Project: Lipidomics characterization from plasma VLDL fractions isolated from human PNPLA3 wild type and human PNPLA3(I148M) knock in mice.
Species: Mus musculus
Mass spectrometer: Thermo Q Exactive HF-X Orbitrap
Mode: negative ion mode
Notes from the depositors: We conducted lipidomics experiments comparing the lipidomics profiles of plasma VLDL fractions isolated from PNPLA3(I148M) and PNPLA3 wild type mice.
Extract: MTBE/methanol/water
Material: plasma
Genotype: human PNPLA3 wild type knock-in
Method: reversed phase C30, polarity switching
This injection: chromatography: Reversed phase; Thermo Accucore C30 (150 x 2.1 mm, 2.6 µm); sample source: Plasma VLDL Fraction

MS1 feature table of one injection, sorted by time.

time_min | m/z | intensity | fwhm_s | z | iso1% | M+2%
26.57 | 210.8976 | 4.1e4 | 47 | - | - | -
26.61 | 248.9416 | 8.5e4 | 17 | - | - | -
26.67 | 248.9047 | 1.6e5 | 4 | - | - | -
26.72 | 225.8972 | 1.4e5 | 6 | - | - | -
26.72 | 303.9139 | 7.2e4 | 5 | - | - | -
26.72 | 253.0826 | 5.0e4 | 8 | - | - | -
26.77 | 248.9407 | 8.2e4 | 6 | - | - | -
26.77 | 249.0019 | 7.1e4 | 4 | - | - | -
26.78 | 224.9293 | 6.1e4 | 15 | - | - | -
26.78 | 294.9539 | 4.2e4 | 6 | - | - | -
26.87 | 248.9040 | 1.8e5 | 9 | - | - | -
26.90 | 248.8959 | 7.0e4 | 9 | - | - | -
26.90 | 357.9046 | 5.2e4 | 29 | - | - | -
26.92 | 248.7300 | 4.2e4 | 10 | - | - | -
26.95 | 324.8690 | 4.9e4 | 45 | - | - | -
26.95 | 261.9140 | 4.1e4 | 21 | - | - | -
27.00 | 249.0063 | 8.7e4 | 6 | - | - | -
27.10 | 248.7300 | 4.0e4 | 5 | - | - | -
27.12 | 248.9408 | 1.2e5 | 23 | - | - | -
27.15 | 243.0602 | 4.2e4 | 8 | - | - | -
27.16 | 249.0064 | 9.4e4 | 8 | - | - | -
27.18 | 224.8952 | 6.2e4 | 12 | - | - | -
27.18 | 269.9168 | 3.9e4 | 26 | - | - | -
27.19 | 328.9041 | 1.9e5 | 4 | - | - | -
27.19 | 248.8502 | 1.8e5 | 4 | - | - | -
27.19 | 311.1690 | 1.7e5 | 4 | - | - | -
27.19 | 372.9018 | 1.6e5 | 5 | - | - | -
27.19 | 227.0282 | 1.5e5 | 4 | - | - | -
27.19 | 239.9027 | 1.5e5 | 5 | - | - | -
27.19 | 325.1845 | 1.5e5 | 4 | - | - | -
27.19 | 201.0989 | 1.4e5 | 7 | - | - | -
27.19 | 250.8475 | 1.4e5 | 4 | - | - | -
27.19 | 266.9104 | 1.3e5 | 7 | - | - | -
27.19 | 378.9187 | 1.3e5 | 10 | - | - | -
27.19 | 273.0344 | 1.2e5 | 8 | - | - | -
27.19 | 316.9480 | 1.2e5 | 4 | - | - | -
27.19 | 210.8975 | 1.1e5 | 6 | - | - | -
27.19 | 272.8990 | 9.6e4 | 17 | - | - | -
27.19 | 256.8812 | 9.2e4 | 6 | - | - | -
27.19 | 224.9280 | 8.8e4 | 24 | - | - | -
27.19 | 392.8198 | 8.8e4 | 9 | - | - | -
27.19 | 203.0598 | 7.1e4 | 10 | - | - | -
27.19 | 745.6125 | 6.9e4 | 8 | - | - | -
27.19 | 396.8913 | 6.4e4 | 10 | - | - | -
27.19 | 272.0505 | 5.8e4 | 10 | - | - | -
27.19 | 334.8978 | 5.6e4 | 13 | - | - | -
27.19 | 324.8690 | 5.3e4 | 21 | - | - | -
27.21 | 514.8936 | 3.9e4 | 9 | - | - | -
27.24 | 248.9973 | 8.4e4 | 5 | - | - | -
27.37 | 224.9253 | 7.4e4 | 6 | - | - | -
27.37 | 248.7309 | 4.2e4 | 13 | - | - | -
27.39 | 446.9061 | 5.3e4 | 62 | - | - | -
27.39 | 249.9640 | 5.1e4 | 18 | - | - | -
27.39 | 312.9197 | 4.7e4 | 9 | - | - | -
27.42 | 232.9318 | 5.4e4 | 7 | - | - | -
27.45 | 396.8913 | 4.6e4 | 4 | - | - | -
27.45 | 335.8916 | 4.1e4 | 33 | - | - | -
27.50 | 481.9235 | 5.2e4 | 18 | - | - | -
27.59 | 284.9429 | 4.4e4 | 9 | - | - | -
27.60 | 248.9373 | 4.9e4 | 10 | - | - | -
27.66 | 248.7299 | 4.6e4 | 11 | - | - | -
27.68 | 248.8500 | 1.0e5 | 5 | - | - | -
27.68 | 232.9316 | 9.5e4 | 7 | - | - | -
27.68 | 235.9333 | 4.2e4 | 20 | - | - | -
27.68 | 438.8078 | 3.9e4 | 8 | - | - | -
27.69 | 348.8585 | 1.9e5 | 8 | - | - | -
27.69 | 249.0021 | 1.4e5 | 64 | - | - | -
27.69 | 246.8527 | 1.2e5 | 4 | - | - | -
27.69 | 248.9494 | 1.1e5 | 9 | - | - | -
27.69 | 209.9264 | 9.9e4 | 4 | - | - | -
27.69 | 214.8791 | 8.9e4 | 3 | - | - | -
27.69 | 426.8866 | 7.5e4 | 5 | - | - | -
27.69 | 390.8727 | 4.9e4 | 13 | - | - | -
27.69 | 205.8393 | 4.5e4 | 4 | - | - | -
27.71 | 230.0414 | 3.9e4 | 15 | - | - | -
27.72 | 384.9358 | 4.1e4 | 15 | - | - | -
27.75 | 229.0508 | 5.2e4 | 8 | - | - | -
27.75 | 249.9637 | 5.1e4 | 21 | - | - | -
27.75 | 390.8218 | 4.6e4 | 51 | - | - | -
27.75 | 294.1794 | 4.3e4 | 5 | - | - | -
27.81 | 258.8782 | 4.3e4 | 7 | - | - | -
27.83 | 239.9029 | 4.8e4 | 17 | - | - | -
27.87 | 301.5255 | 4.1e4 | 36 | - | - | -
27.89 | 245.9891 | 4.9e4 | 8 | - | - | -
27.90 | 229.9977 | 5.3e4 | 32 | - | - | -
27.90 | 249.2140 | 4.3e4 | 8 | - | - | -
27.96 | 258.9164 | 4.0e4 | 7 | - | - | -
27.98 | 348.8573 | 5.2e4 | 11 | - | - | -
27.98 | 384.9359 | 4.5e4 | 8 | - | - | -
27.99 | 335.8913 | 3.8e4 | 7 | - | - | -
28.04 | 224.9311 | 7.0e4 | 10 | - | - | -
28.04 | 262.9896 | 4.1e4 | 6 | - | - | -
28.05 | 265.0715 | 5.8e4 | 38 | - | - | -
28.07 | 248.9494 | 1.1e5 | 32 | - | - | -
28.07 | 396.8913 | 5.1e4 | 27 | - | - | -
28.08 | 248.9058 | 1.9e5 | 15 | - | - | -
28.08 | 248.8293 | 4.8e4 | 63 | - | - | -
28.11 | 224.9267 | 7.7e4 | 15 | - | - | -
28.13 | 328.9043 | 4.1e4 | 28 | - | - | -
28.14 | 248.7299 | 5.8e4 | 15 | - | - | -
28.14 | 356.9141 | 4.6e4 | 51 | - | - | -
28.14 | 214.8792 | 4.2e4 | 15 | - | - | -
28.21 | 248.9447 | 1.5e5 | 57 | - | - | -
28.21 | 312.0427 | 4.6e4 | 18 | - | - | -
28.21 | 301.5262 | 4.5e4 | 20 | - | - | -
28.24 | 249.0065 | 1.5e5 | 19 | - | - | -
28.24 | 253.0826 | 5.6e4 | 12 | - | - | -
28.25 | 248.9407 | 1.5e5 | 64 | - | - | -
28.27 | 249.9639 | 5.3e4 | 6 | - | - | -
28.31 | 235.9331 | 4.2e4 | 27 | - | - | -
28.31 | 267.9191 | 3.9e4 | 18 | - | - | -
28.34 | 225.8971 | 5.5e4 | 38 | - | - | -
28.36 | 209.9265 | 3.9e4 | 5 | - | - | -
28.39 | 294.1793 | 4.2e4 | 5 | - | - | -
28.42 | 349.8736 | 7.5e4 | 59 | - | - | -
28.42 | 304.9143 | 4.5e4 | 11 | - | - | -
28.42 | 359.9030 | 3.8e4 | 13 | - | - | -
28.43 | 239.9029 | 5.6e4 | 27 | - | - | -
28.45 | 249.1207 | 4.3e4 | 5 | - | - | -
28.45 | 239.0672 | 3.8e4 | 6 | - | - | -
28.52 | 249.0100 | 6.5e4 | 7 | - | - | -
28.52 | 208.0726 | 5.7e4 | 50 | - | - | -
28.56 | 248.9374 | 7.0e4 | 8 | - | - | -
28.56 | 247.7945 | 4.2e4 | 9 | - | - | -
28.58 | 396.8916 | 5.3e4 | 11 | - | - | -
28.60 | 246.8527 | 4.8e4 | 16 | - | - | -
28.63 | 249.2141 | 5.1e4 | 8 | - | - | -
28.64 | 281.0836 | 5.9e4 | 53 | - | - | -
28.64 | 229.0507 | 5.7e4 | 6 | - | - | -
28.64 | 438.8077 | 4.6e4 | 15 | - | - | -
28.70 | 210.8976 | 4.1e4 | 7 | - | - | -
28.72 | 250.1602 | 5.0e4 | 15 | - | - | -
28.73 | 249.0020 | 1.5e5 | 15 | - | - | -
28.73 | 230.0415 | 4.0e4 | 14 | - | - | -
28.75 | 248.9493 | 1.4e5 | 16 | - | - | -
28.75 | 356.9141 | 5.4e4 | 25 | - | - | -
28.76 | 248.9409 | 1.5e5 | 14 | - | - | -
28.79 | 215.8683 | 1.4e5 | 3 | - | - | -
28.79 | 272.8989 | 4.8e4 | 34 | - | - | -
28.82 | 248.7300 | 7.4e4 | 20 | - | - | -
28.89 | 267.9193 | 5.5e4 | 10 | - | - | -
